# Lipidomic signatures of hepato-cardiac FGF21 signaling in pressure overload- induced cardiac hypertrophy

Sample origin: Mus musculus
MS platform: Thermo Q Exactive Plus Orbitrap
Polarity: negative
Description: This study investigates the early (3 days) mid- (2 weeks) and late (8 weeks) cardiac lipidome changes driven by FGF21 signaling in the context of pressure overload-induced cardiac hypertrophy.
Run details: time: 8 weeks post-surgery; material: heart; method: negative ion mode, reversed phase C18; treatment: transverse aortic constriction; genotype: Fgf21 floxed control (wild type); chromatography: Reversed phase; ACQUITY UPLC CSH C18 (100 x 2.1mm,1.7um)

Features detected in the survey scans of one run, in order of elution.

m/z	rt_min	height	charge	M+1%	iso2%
908.640	11.37	1.1e5	-	-	-
860.630	11.39	1.9e5	1	24	-
227.907	11.39	1.5e5	-	-	-
802.577	11.41	1.8e5	1	61	-
649.455	11.42	3.2e5	-	-	-
764.561	11.44	7.8e4	1	50	-
650.457	11.46	1.5e5	-	-	-
245.004	11.48	6.3e4	-	-	-
349.817	11.52	8.7e4	-	-	-
244.904	11.56	6.0e4	-	-	-
183.916	11.58	2.0e5	-	-	-
244.917	11.59	6.0e4	-	-	-
805.645	11.64	3.3e5	1	49	14
800.627	11.64	1.9e5	1	66	-
202.856	11.64	1.2e5	-	-	-
753.564	11.66	1.0e5	-	-	-
653.548	11.68	1.0e5	1	46	-
752.561	11.69	2.5e5	-	-	-
806.572	11.71	2.3e5	1	46	-
714.545	11.71	8.3e4	-	-	-
210.848	11.71	8.1e4	-	-	-
212.997	11.71	6.5e4	-	-	-
158.885	11.72	2.9e5	-	-	-
893.486	11.72	1.1e5	1	60	-
885.644	11.72	8.2e4	-	-	-
337.856	11.74	7.7e4	-	-	-
245.004	11.74	6.5e4	-	-	-
892.487	11.74	6.0e4	-	-	-
485.024	11.74	5.7e4	-	-	-
222.878	11.76	3.3e5	-	-	-
159.884	11.76	3.1e5	-	-	-
844.481	11.76	6.8e4	1	63	-
198.864	11.77	2.2e5	-	-	-
884.640	11.77	1.4e5	-	-	-
782.572	11.77	6.6e4	1	58	-
176.858	11.80	8.4e4	-	-	-
178.858	11.82	1.4e5	-	-	-
698.550	11.82	7.8e4	-	-	-
230.988	11.84	5.9e4	-	-	-
218.877	11.85	1.3e5	-	-	-
